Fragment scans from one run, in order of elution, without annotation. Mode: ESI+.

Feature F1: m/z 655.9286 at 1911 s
117.0904 / 95
133.0895 / 42
262.1720 / 44
271.2619 / 47
284.1370 / 43
291.2187 / 96
297.2761 / 44
309.2805 / 65
310.2838 / 92
313.3072 / 100
314.3087 / 49
315.2843 / 48
349.2516 / 55
357.3272 / 70
407.3017 / 72
465.3453 / 68
639.4927 / 53
655.9201 / 70

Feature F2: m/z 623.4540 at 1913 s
117.0861 / 32
133.0827 / 95
265.1626 / 34
295.6909 / 18
309.1907 / 45
313.3079 / 100
314.3090 / 18
341.7784 / 35
342.2753 / 17
353.2168 / 42
357.3335 / 81
397.2415 / 38
494.7982 / 17
502.8275 / 20
503.3141 / 27
614.9460 / 30
615.4398 / 25
623.4554 / 19

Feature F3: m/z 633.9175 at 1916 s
115.0698 / 20
117.0896 / 81
133.0810 / 21
262.1272 / 31
284.1430 / 20
291.2121 / 76
309.2328 / 20
313.3091 / 21
349.2591 / 100
357.3365 / 22
397.2477 / 22
407.3003 / 94
408.3016 / 21
425.3136 / 20
465.3390 / 31
482.3830 / 21
523.3957 / 23
633.9156 / 29

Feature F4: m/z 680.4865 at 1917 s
117.0876 / 20
133.0834 / 64
265.1581 / 38
295.6883 / 32
309.1911 / 27
339.3246 / 48
340.3275 / 17
353.2118 / 21
376.7974 / 17
383.3497 / 40
397.2427 / 25
538.3326 / 17
546.8314 / 37
547.3351 / 19
671.9728 / 69
672.4689 / 55
672.9782 / 25
680.4819 / 100

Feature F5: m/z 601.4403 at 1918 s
117.0859 / 34
133.0838 / 100
177.1114 / 20
265.1617 / 37
309.1905 / 46
313.3091 / 76
314.3113 / 15
327.2039 / 18
353.2206 / 37
357.3336 / 64
358.3358 / 21
397.2399 / 32
441.2714 / 14
472.2843 / 20
529.3178 / 13
591.3461 / 13
592.9293 / 18
599.4633 / 13

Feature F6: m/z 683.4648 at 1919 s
95.0795 / 22
97.0949 / 28
111.1122 / 31
117.0893 / 38
133.0844 / 100
297.2772 / 37
309.1865 / 35
339.3281 / 44
340.3276 / 26
353.2185 / 25
383.3455 / 34
547.3329 / 24
671.9804 / 27
672.4745 / 62
672.9713 / 34
680.4868 / 35
680.9875 / 81
681.4788 / 37

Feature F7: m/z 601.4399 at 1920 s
117.0903 / 19
133.0841 / 51
265.1647 / 27
269.2863 / 15
283.1835 / 16
309.1890 / 53
313.3077 / 100
314.3152 / 23
327.2073 / 15
353.2159 / 42
357.3357 / 66
358.3408 / 25
371.2199 / 17
397.2386 / 38
441.2702 / 22
485.2993 / 17
547.3388 / 16
591.3614 / 20

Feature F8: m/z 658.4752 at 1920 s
109.0974 / 44
111.1160 / 38
117.0877 / 40
133.0850 / 100
265.1616 / 53
295.6880 / 47
309.1953 / 60
339.3223 / 90
353.2199 / 75
383.3476 / 100
384.3468 / 38
397.2434 / 39
525.3332 / 40
639.5027 / 48
649.9590 / 67
650.4633 / 63
656.5244 / 93
658.4825 / 85

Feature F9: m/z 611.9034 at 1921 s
283.2646 / 46
284.2644 / 38
309.2711 / 60
310.2777 / 66
313.3169 / 53
315.2906 / 100
316.2896 / 19
353.2200 / 23
355.0683 / 49
357.3289 / 20
397.2576 / 23
415.2538 / 83
421.3647 / 18
461.3863 / 16
595.4633 / 63
596.4764 / 24
597.4783 / 19
609.4689 / 23

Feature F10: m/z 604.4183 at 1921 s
117.0890 / 30
133.0836 / 100
265.1662 / 24
283.1747 / 15
309.1916 / 32
311.2268 / 11
313.3073 / 76
314.3069 / 22
327.1993 / 12
353.2118 / 37
357.3359 / 54
358.3403 / 21
377.2061 / 11
397.2408 / 23
421.2404 / 14
441.2883 / 13
503.3070 / 11
547.3427 / 14

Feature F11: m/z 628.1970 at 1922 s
266.9955 / 7
281.0508 / 11
283.0285 / 8
285.0044 / 23
297.0857 / 13
299.0638 / 31
300.0607 / 9
355.0701 / 72
356.0665 / 26
357.0653 / 16
371.1003 / 100
372.1003 / 34
373.0966 / 20
429.0860 / 17
430.0847 / 7
431.0825 / 8
445.1195 / 19
446.1189 / 11

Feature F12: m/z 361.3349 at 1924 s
76.0684 / 54
101.0448 / 52
103.0460 / 100
105.0332 / 96
109.0251 / 52
265.2469 / 54
273.1730 / 70
282.0518 / 52
287.2303 / 45
305.1514 / 70
317.2704 / 57
325.0200 / 43
326.3008 / 57
334.2106 / 50
342.2428 / 52
345.2551 / 48
347.2201 / 86
359.2727 / 61

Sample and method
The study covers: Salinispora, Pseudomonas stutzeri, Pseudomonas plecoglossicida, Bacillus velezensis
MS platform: micrOTOF-Q II
Study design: Marine bacterial isolates were grown in A1 liquid medium and extracted with ethyl acetate for molecular networking. The runs cover different isolates plus a medium control.
Preparation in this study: Cultivation in A1 liquid medium, ethyl acetate extraction, LC-MS on micrOTOF-Q II.
Sample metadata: medium: A1 liquid medium; material: culture extract; extract: ethyl acetate
Project: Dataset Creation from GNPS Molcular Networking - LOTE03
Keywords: Marine, Bacteria
